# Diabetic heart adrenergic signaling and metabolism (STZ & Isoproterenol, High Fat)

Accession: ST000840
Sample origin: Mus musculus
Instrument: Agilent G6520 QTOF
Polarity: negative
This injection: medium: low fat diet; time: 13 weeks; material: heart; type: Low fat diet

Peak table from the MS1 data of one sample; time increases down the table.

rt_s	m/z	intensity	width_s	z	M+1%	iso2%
519	185.073	1.2e3	12	-	-	-
519	789.001	1.1e3	34	-	-	-
519	629.154	7.7e2	37	-	-	-
520	158.073	1.0e3	16	-	-	-
520	397.993	8.6e2	7	-	-	-
520	411.974	8.2e2	19	-	-	-
520	71.044	7.7e2	9	-	-	-
521	273.992	8.8e2	10	-	-	-
521	1059.011	7.5e2	37	-	-	-
522	538.982	1.3e3	38	-	-	-
522	398.000	1.0e3	15	-	-	-
523	375.021	1.6e3	27	-	-	-
523	1084.579	9.3e2	27	1	59	-
524	787.007	2.3e3	34	-	-	-
524	421.207	2.1e3	149	1	22	-
524	1074.072	8.1e2	21	-	-	-
525	851.468	9.3e2	37	-	-	-
526	912.019	1.7e3	29	-	-	-
526	1136.580	1.2e3	22	-	-	-
526	933.565	1.1e3	52	1	62	-
526	1189.593	8.2e2	17	-	-	-
527	1198.583	2.8e3	23	-	-	-
527	1136.571	1.1e3	10	-	-	-
527	1046.997	7.3e2	9	-	-	-
528	887.491	3.6e3	48	-	-	-
528	106.973	3.2e3	33	-	-	-
528	1186.594	2.6e3	17	-	-	-
528	889.497	1.0e3	50	-	-	-
529	128.022	2.5e3	13	-	-	-
529	1061.580	2.4e3	17	1	99	44
529	376.016	2.3e3	28	-	-	-
529	1125.587	1.7e3	17	2	216	-
529	1199.083	1.6e3	20	-	-	-
529	661.995	8.4e2	34	-	-	-
530	503.025	2.0e3	25	1	21	-
530	1187.093	1.9e3	18	2	161	-
530	1062.082	1.5e3	18	2	163	-
530	879.060	1.1e3	20	-	-	-
530	237.080	1.1e3	23	-	-	-
530	1128.083	9.6e2	18	-	-	-
531	1135.076	1.8e3	21	1	102	62
531	919.022	1.4e3	8	-	-	-
531	1072.576	1.0e3	22	-	-	-
531	1025.049	9.9e2	23	-	-	-
531	991.918	9.2e2	111	-	-	-
531	1189.092	9.1e2	16	-	-	-
531	1047.016	8.1e2	14	-	-	-
531	1137.551	7.8e2	15	1	43	-
531	1037.029	7.7e2	28	-	-	-
532	121.021	2.9e3	11	-	-	-
532	1082.577	2.1e3	40	1	72	-
532	1124.588	1.9e3	17	-	-	-
532	1188.589	1.8e3	17	-	-	-
532	1135.580	1.2e3	21	2	159	-
532	1149.065	9.4e2	26	1	68	-
533	647.025	2.1e3	30	-	-	-
533	628.038	1.3e3	24	-	-	-
533	1126.595	8.5e2	7	2	158	-
534	913.506	2.6e3	49	-	-	-
534	1197.585	2.5e3	19	-	-	-
534	888.494	1.9e3	52	-	-	-
534	1198.087	1.7e3	21	-	-	-
534	554.119	1.7e3	47	-	-	-
535	1147.068	2.4e3	23	-	-	-
535	835.494	1.0e3	39	-	-	-
535	914.013	7.9e2	32	-	-	-
535	1073.074	7.4e2	24	2	122	-
536	648.019	3.1e3	29	-	-	-
536	1148.065	2.9e3	25	-	-	-
536	1169.050	1.0e3	28	-	-	-
536	874.501	8.3e2	12	-	-	-
537	1022.056	2.8e3	27	-	-	-
537	397.001	1.1e3	32	-	-	-
538	914.510	1.5e3	51	-	-	-
538	933.998	9.8e2	31	-	-	-
539	860.505	3.6e3	74	-	-	-
539	959.939	1.4e3	465	-	-	-
539	288.964	9.3e2	21	-	-	-
540	775.029	1.9e3	32	-	-	-
540	205.998	1.7e3	30	-	-	-
540	461.188	1.7e3	14	1	41	-
540	1170.047	1.5e3	20	1	35	-
540	142.042	1.3e3	13	-	-	-
540	398.000	1.3e3	12	-	-	-
540	148.035	1.1e3	10	-	-	-
541	1168.048	2.6e3	30	-	-	-
541	1190.033	1.5e3	15	1	34	54
541	288.959	1.1e3	21	-	-	-
541	669.003	9.8e2	17	-	-	-
541	1084.571	9.4e2	10	-	-	-
541	273.990	9.4e2	13	-	-	-
542	938.961	9.7e2	12	-	-	-
543	670.000	1.2e3	21	-	-	-
543	227.056	1.0e3	6	-	-	-
543	265.034	8.2e2	11	-	-	-
544	940.006	3.6e3	12	1	30	50
544	1065.018	2.9e3	15	1	38	45
544	808.985	1.7e3	41	-	-	-
545	145.979	1.4e3	31	-	-	-
545	861.507	1.3e3	51	-	-	-
